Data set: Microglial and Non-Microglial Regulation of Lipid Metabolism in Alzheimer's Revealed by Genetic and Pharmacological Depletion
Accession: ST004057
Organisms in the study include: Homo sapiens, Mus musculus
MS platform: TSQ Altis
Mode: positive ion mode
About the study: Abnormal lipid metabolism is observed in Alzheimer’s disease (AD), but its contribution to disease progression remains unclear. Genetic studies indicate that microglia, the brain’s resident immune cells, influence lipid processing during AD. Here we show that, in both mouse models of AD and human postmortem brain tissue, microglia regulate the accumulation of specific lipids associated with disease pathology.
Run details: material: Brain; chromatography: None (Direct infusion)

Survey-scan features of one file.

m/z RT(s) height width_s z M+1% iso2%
964.2 42 2.8e5 3 - - -
989.1 42 2.8e5 19 - - -
995.6 42 2.7e5 15 - - -
891.9 42 2.6e5 9 - - -
993.2 42 2.3e5 4 - - -
974.1 43 2.8e5 6 - - -
991.7 43 2.8e5 10 - - -
645.8 44 2.6e5 9 - - -
691.8 44 2.4e5 4 - - -
925.1 44 2.2e5 5 - - -
886.1 44 2.7e5 7 - - -
926.8 44 2.4e5 8 - - -
970.1 44 2.2e5 3 - - -
981.1 46 2.3e5 2 - - -
953.3 46 2.3e5 3 - - -
723.0 46 2.8e5 4 - - -
611.0 46 2.8e5 6 - - -
990.9 47 2.4e5 4 - - -
935.9 48 2.9e5 3 - - -
909.9 48 2.7e5 4 - - -
942.0 49 2.6e5 9 - - -
960.0 49 2.4e5 6 - - -
877.0 49 1.7e5 3 - - -
648.0 50 2.7e5 11 - - -
612.7 50 1.8e5 3 - - -
971.8 50 2.8e5 10 - - -
890.0 50 2.7e5 10 - - -
989.4 50 2.7e5 8 - - -
985.1 50 2.5e5 4 1 96 -
907.2 50 2.4e5 5 - - -
894.8 51 2.8e5 4 - - -
904.7 51 2.7e5 7 - - -
992.9 51 2.6e5 5 - - -
973.1 51 2.6e5 9 - - -
983.1 51 2.5e5 9 - - -
925.0 51 2.5e5 6 1 88 -
539.8 51 2.2e5 4 - - -
896.1 52 2.3e5 4 - - -
686.1 52 2.7e5 251 - - -
977.0 53 2.6e5 8 - - -
977.6 54 2.8e5 5 - - -
962.1 54 2.3e5 5 - - -
886.9 54 2.8e5 248 - - -
522.5 55 2.4e5 3 - - -
958.8 55 2.9e5 4 - - -
697.0 55 2.8e5 251 - - -
877.2 55 2.7e5 6 - - -
591.7 55 2.4e5 3 - - -
901.2 56 2.8e5 6 - - -
924.0 56 2.7e5 252 - - -
964.9 56 2.0e5 5 - - -
970.2 57 2.8e5 5 - - -
858.0 57 2.4e5 4 - - -
642.6 57 2.8e5 246 - - -
974.9 57 2.5e5 8 - - -
939.8 57 2.2e5 4 - - -
616.5 58 2.6e5 250 - - -
955.7 58 2.5e5 246 - - -
864.0 58 2.1e5 246 - - -
885.3 58 2.8e5 4 - - -
961.9 58 2.8e5 250 - - -
980.2 58 2.3e5 247 - - -
707.8 59 2.8e5 8 - - -
886.3 59 2.8e5 260 - - -
987.4 59 2.6e5 3 - - -
844.1 59 2.7e5 4 - - -
920.8 59 2.6e5 245 - - -
907.0 59 2.4e5 254 - - -
925.9 59 2.3e5 250 - - -
974.5 60 2.8e5 266 - - -
908.0 60 2.6e5 245 - - -
874.8 60 2.4e5 247 - - -
972.5 60 2.4e5 246 - - -
995.9 60 2.3e5 245 - - -
620.2 60 2.8e5 257 - - -
992.6 60 2.8e5 248 - - -
905.2 60 2.7e5 250 - - -
995.0 60 2.0e5 253 - - -
997.5 301 2.8e5 332 - - -
885.5 301 2.8e5 259 - - -
678.0 301 2.2e5 244 - - -
716.1 302 2.3e5 249 - - -
704.8 303 2.7e5 6 - - -
875.3 303 2.6e5 7 - - -
973.4 303 2.1e5 246 - - -
624.0 304 2.3e5 8 - - -
705.9 304 2.2e5 4 - - -
993.0 304 2.0e5 14 - - -
628.9 305 2.3e5 6 - - -
657.2 305 2.3e5 5 - - -
642.3 305 2.0e5 6 - - -
672.0 305 1.9e5 6 - - -
988.5 306 2.7e5 256 - - -
893.7 306 2.5e5 14 - - -
938.2 306 2.3e5 11 - - -
919.7 306 2.0e5 3 - - -
963.2 306 2.0e5 6 - - -
635.0 307 2.5e5 7 - - -
959.0 307 2.1e5 6 - - -
672.9 307 2.4e5 8 - - -
937.3 308 2.8e5 8 - - -
968.1 308 2.3e5 10 - - -
884.9 308 2.1e5 6 - - -
888.1 308 2.0e5 254 - - -
970.2 308 1.8e5 8 - - -
686.8 309 2.6e5 8 - - -
912.1 309 2.5e5 11 - - -
690.2 309 2.2e5 14 - - -
613.2 310 2.4e5 11 - - -
902.2 310 2.1e5 10 - - -
891.9 310 2.1e5 7 - - -
935.2 310 2.0e5 6 - - -
972.9 310 1.9e5 6 - - -
642.5 311 2.8e5 18 - - -
908.8 311 1.7e5 5 - - -
940.3 311 2.8e5 10 - - -
998.8 311 2.5e5 8 - - -
966.8 311 2.1e5 13 - - -
976.9 311 1.9e5 6 - - -
744.1 312 2.6e5 6 - - -
862.1 312 2.6e5 4 - - -
969.4 312 2.5e5 271 - - -
688.0 312 2.5e5 18 - - -
922.0 312 2.0e5 7 - - -
994.1 312 1.8e5 5 - - -
720.7 313 2.7e5 27 - - -
663.1 313 2.5e5 14 - - -
985.6 313 2.3e5 18 - - -
968.9 313 2.0e5 6 - - -
608.7 314 2.7e5 7 - - -
707.8 315 2.6e5 7 - - -
958.5 315 2.6e5 261 - - -
746.8 315 2.6e5 8 - - -
955.7 315 2.4e5 7 - - -
714.3 315 2.3e5 9 - - -
965.1 316 2.2e5 12 - - -
899.2 317 2.8e5 15 - - -
628.3 317 2.6e5 33 - - -
627.4 317 2.6e5 271 - - -
907.9 317 2.3e5 10 - - -
961.9 318 1.9e5 6 - - -
642.2 319 2.5e5 7 - - -
619.6 319 2.5e5 21 - - -
672.1 319 2.5e5 4 - - -
604.0 319 2.2e5 12 - - -
997.1 319 1.6e5 6 - - -
676.1 319 1.5e5 5 - - -
998.5 319 2.7e5 28 - - -
993.6 319 2.5e5 21 - - -
621.9 319 2.3e5 24 - - -
705.0 319 2.2e5 6 - - -
973.1 319 1.9e5 5 - - -
757.8 319 1.9e5 4 - - -
676.7 319 1.6e5 4 - - -
648.8 320 2.4e5 6 - - -
647.9 320 2.4e5 9 - - -
885.8 321 2.7e5 29 - - -
702.2 321 2.5e5 10 - - -
882.1 321 2.3e5 4 - - -
748.0 321 2.2e5 4 - - -
858.0 322 2.7e5 24 - - -
673.0 322 2.5e5 22 - - -
983.0 322 2.0e5 24 - - -
906.8 322 1.9e5 9 - - -
706.6 323 2.8e5 21 - - -
959.9 323 2.3e5 14 - - -
934.1 323 2.4e5 7 - - -
624.1 323 2.3e5 10 - - -
704.0 323 2.2e5 18 - - -
714.9 323 2.0e5 23 - - -
871.9 324 2.3e5 7 - - -
720.2 324 2.2e5 14 - - -
917.8 324 1.8e5 6 - - -
845.2 325 2.6e5 8 - - -
950.0 325 2.6e5 8 - - -
993.3 325 2.4e5 19 - - -
988.1 325 2.2e5 10 - - -
603.0 325 2.1e5 7 - - -
628.9 325 1.7e5 16 - - -
955.1 326 2.7e5 18 - - -
662.1 326 2.6e5 12 - - -
926.6 326 2.5e5 5 - - -
912.0 326 2.4e5 6 - - -
600.9 326 2.4e5 6 - - -
749.1 326 1.9e5 6 - - -
877.9 326 1.2e5 3 - - -
672.3 327 2.2e5 44 - - -
660.2 327 2.2e5 4 - - -
617.5 327 2.6e5 9 - - -
941.9 327 2.3e5 10 - - -
856.1 328 2.6e5 6 - - -
965.8 328 2.5e5 11 - - -
718.1 328 2.4e5 30 1 67 -
703.2 328 2.4e5 50 - - -
979.5 328 2.4e5 35 - - -
656.9 328 2.3e5 14 - - -
656.0 328 2.0e5 14 - - -
933.6 329 2.7e5 35 - - -
872.8 329 2.2e5 3 - - -
965.4 329 2.2e5 27 - - -
633.0 330 2.6e5 19 - - -
992.5 330 2.4e5 12 - - -
940.0 330 2.1e5 6 - - -
663.9 330 1.7e5 6 - - -
985.9 330 1.4e5 12 - - -
937.9 330 1.2e5 6 - - -
927.0 331 2.4e5 6 - - -
646.1 331 2.3e5 21 - - -
959.1 331 2.1e5 14 - - -
749.9 331 1.8e5 6 - - -
844.1 331 2.8e5 6 - - -
678.5 331 2.7e5 20 - - -
956.9 331 2.2e5 10 - - -
999.1 331 2.1e5 6 - - -
891.2 332 2.7e5 16 - - -
987.6 332 2.5e5 284 - - -
971.8 332 1.7e5 7 - - -
972.1 333 2.7e5 13 - - -
649.9 333 2.7e5 14 - - -
644.1 333 2.5e5 27 - - -
969.8 333 2.2e5 9 - - -
987.0 333 2.2e5 10 - - -
615.9 334 2.7e5 25 - - -
984.9 334 2.2e5 4 - - -
904.8 335 2.4e5 13 - - -
708.0 335 2.4e5 6 - - -
968.1 335 2.1e5 18 - - -
984.0 335 2.0e5 10 - - -
706.0 335 2.7e5 7 - - -
932.9 335 2.4e5 6 - - -
627.0 335 1.8e5 9 - - -
656.5 336 2.7e5 26 - - -
956.0 336 2.6e5 6 - - -
690.2 336 2.6e5 18 - - -
893.1 336 2.6e5 10 - - -
713.7 336 2.3e5 9 - - -
974.3 336 2.2e5 25 - - -
942.9 336 1.8e5 8 - - -
990.2 337 2.4e5 13 - - -
699.0 337 2.0e5 7 - - -
889.0 337 1.9e5 17 - - -
686.9 338 2.6e5 3 - - -
613.0 338 2.5e5 22 - - -
654.9 338 2.5e5 8 - - -
631.9 339 2.6e5 11 - - -
627.7 339 2.4e5 11 - - -
664.3 339 2.3e5 13 - - -
920.2 339 2.7e5 20 - - -
984.7 339 2.6e5 13 - - -
996.9 339 2.2e5 14 - - -
751.8 339 2.2e5 10 - - -
945.0 341 2.8e5 7 - - -
603.7 341 2.7e5 20 - - -
900.8 341 2.6e5 7 - - -
935.9 341 2.0e5 5 - - -
614.3 342 2.8e5 75 - - -
865.8 342 2.7e5 12 - - -
974.0 342 2.4e5 16 - - -
715.4 342 2.4e5 23 - - -
665.1 342 2.1e5 18 - - -
671.7 342 1.7e5 3 - - -
929.1 343 2.7e5 10 - - -
986.2 343 2.5e5 15 - - -
677.9 343 2.3e5 35 - - -
971.8 343 2.2e5 16 - - -
660.5 343 2.7e5 39 - - -
702.8 343 2.4e5 6 - - -
634.2 343 2.2e5 53 - - -
991.0 343 1.9e5 19 - - -
708.0 344 2.8e5 7 - - -
611.2 344 2.6e5 17 - - -
729.2 345 2.6e5 4 - - -
624.4 345 2.5e5 24 - - -
941.9 345 2.4e5 11 - - -
645.6 345 2.2e5 14 - - -
703.6 345 2.2e5 20 - - -
910.7 345 2.1e5 6 - - -
747.7 346 2.7e5 6 - - -
984.4 346 2.6e5 16 - - -
626.5 346 2.5e5 8 - - -
964.5 346 2.5e5 33 - - -
933.5 346 2.4e5 13 - - -
698.2 347 2.9e5 12 - - -
971.4 347 2.8e5 29 - - -
907.0 347 2.7e5 10 - - -
925.1 347 2.5e5 19 - - -
986.9 347 2.0e5 14 - - -
923.7 347 2.9e5 24 - - -
952.9 347 2.3e5 11 - - -
899.0 347 1.7e5 10 - - -
646.0 348 1.9e5 14 - - -
690.0 349 2.5e5 15 - - -
914.3 349 2.4e5 10 - - -
677.5 349 2.3e5 29 - - -
884.9 349 2.2e5 3 - - -
970.9 349 2.2e5 19 - - -
994.7 350 2.6e5 15 - - -
989.1 350 2.5e5 8 - - -
927.0 350 2.5e5 9 - - -
998.9 350 2.3e5 19 - - -
983.8 350 2.2e5 8 - - -
873.4 351 2.8e5 28 - - -
701.2 351 2.6e5 15 - - -
964.1 351 2.4e5 5 - - -
697.0 351 2.2e5 6 - - -
621.9 351 2.1e5 6 - - -
981.5 352 2.6e5 42 - - -
968.5 352 2.5e5 46 - - -
665.5 352 2.4e5 52 - - -
906.1 352 2.3e5 8 - - -
618.9 352 2.1e5 14 - - -
887.8 352 2.1e5 20 - - -
660.2 352 2.0e5 18 - - -
983.5 352 2.6e5 314 - - -
979.6 352 2.5e5 13 - - -
773.0 352 2.4e5 7 - - -
728.0 352 1.8e5 6 - - -
633.0 352 1.7e5 5 - - -
647.1 353 2.8e5 44 - - -
709.3 353 2.8e5 5 - - -
935.3 353 2.6e5 18 - - -
893.2 353 2.5e5 6 - - -
671.7 353 2.4e5 10 - - -
899.9 353 2.4e5 5 - - -
985.3 353 2.3e5 6 - - -
605.6 353 2.2e5 6 - - -
688.3 354 2.8e5 18 - - -
615.3 354 2.8e5 18 - - -
658.7 354 2.7e5 26 - - -
610.9 354 2.4e5 13 - - -
611.7 354 2.3e5 10 - - -
661.9 354 2.2e5 16 - - -
897.2 354 2.1e5 7 - - -
869.9 354 1.8e5 14 - - -
729.9 354 1.8e5 4 - - -
919.7 355 2.6e5 42 - - -
940.0 355 2.6e5 10 - - -
986.5 355 2.6e5 10 - - -
610.1 355 2.1e5 4 - - -
964.3 355 2.1e5 8 - - -
714.4 356 2.5e5 30 - - -
668.7 356 2.0e5 5 - - -
992.0 356 2.0e5 13 - - -
953.2 356 1.6e5 7 - - -
672.5 356 2.8e5 16 - - -
954.4 356 2.4e5 10 - - -
960.2 356 2.4e5 10 1 83 -
908.8 356 2.3e5 4 - - -
998.1 356 1.8e5 4 - - -
720.1 356 1.7e5 11 - - -
885.1 356 1.4e5 3 - - -
731.8 357 2.8e5 15 - - -
987.5 357 2.8e5 15 - - -
872.8 357 2.3e5 7 - - -
965.0 358 1.9e5 6 - - -
627.4 359 2.5e5 7 - - -
982.1 359 2.4e5 5 1 85 -
621.8 359 2.1e5 14 - - -
903.2 360 2.6e5 10 - - -
654.7 360 2.5e5 5 - - -
978.6 360 2.4e5 13 - - -
913.0 360 2.3e5 14 - - -
968.0 360 2.2e5 10 - - -
906.9 360 1.8e5 7 - - -
979.3 360 2.8e5 10 - - -
641.8 360 2.6e5 8 - - -
981.6 360 2.3e5 15 1 86 -
689.7 360 2.3e5 18 - - -
990.3 361 2.7e5 5 - - -
874.7 361 2.6e5 7 - - -
672.0 361 2.5e5 6 - - -
941.8 361 2.0e5 8 - - -
604.0 361 1.9e5 7 - - -
890.1 362 2.6e5 9 - - -
955.9 362 2.6e5 10 - - -
648.4 362 2.4e5 24 - - -
628.9 362 2.2e5 6 - - -
991.0 362 2.0e5 13 - - -
972.0 362 1.8e5 6 1 76 -
911.8 362 1.7e5 23 - - -
644.3 363 2.6e5 16 - - -
964.6 363 2.1e5 6 - - -
664.1 363 1.6e5 6 - - -
920.1 364 2.8e5 6 - - -
706.9 364 2.7e5 6 - - -
727.9 364 2.4e5 6 - - -
873.9 364 2.7e5 13 - - -
657.0 364 2.2e5 11 - - -
721.0 364 2.2e5 13 - - -
866.0 364 2.2e5 4 - - -
649.6 364 2.1e5 11 - - -
709.2 365 2.6e5 7 - - -
889.0 365 2.5e5 10 - - -
872.0 365 2.3e5 9 - - -
909.7 365 2.1e5 8 - - -
964.3 365 2.0e5 14 - - -
675.7 366 2.8e5 10 - - -
916.2 366 2.7e5 12 - - -
643.7 366 2.6e5 24 - - -
988.1 366 2.6e5 21 - - -
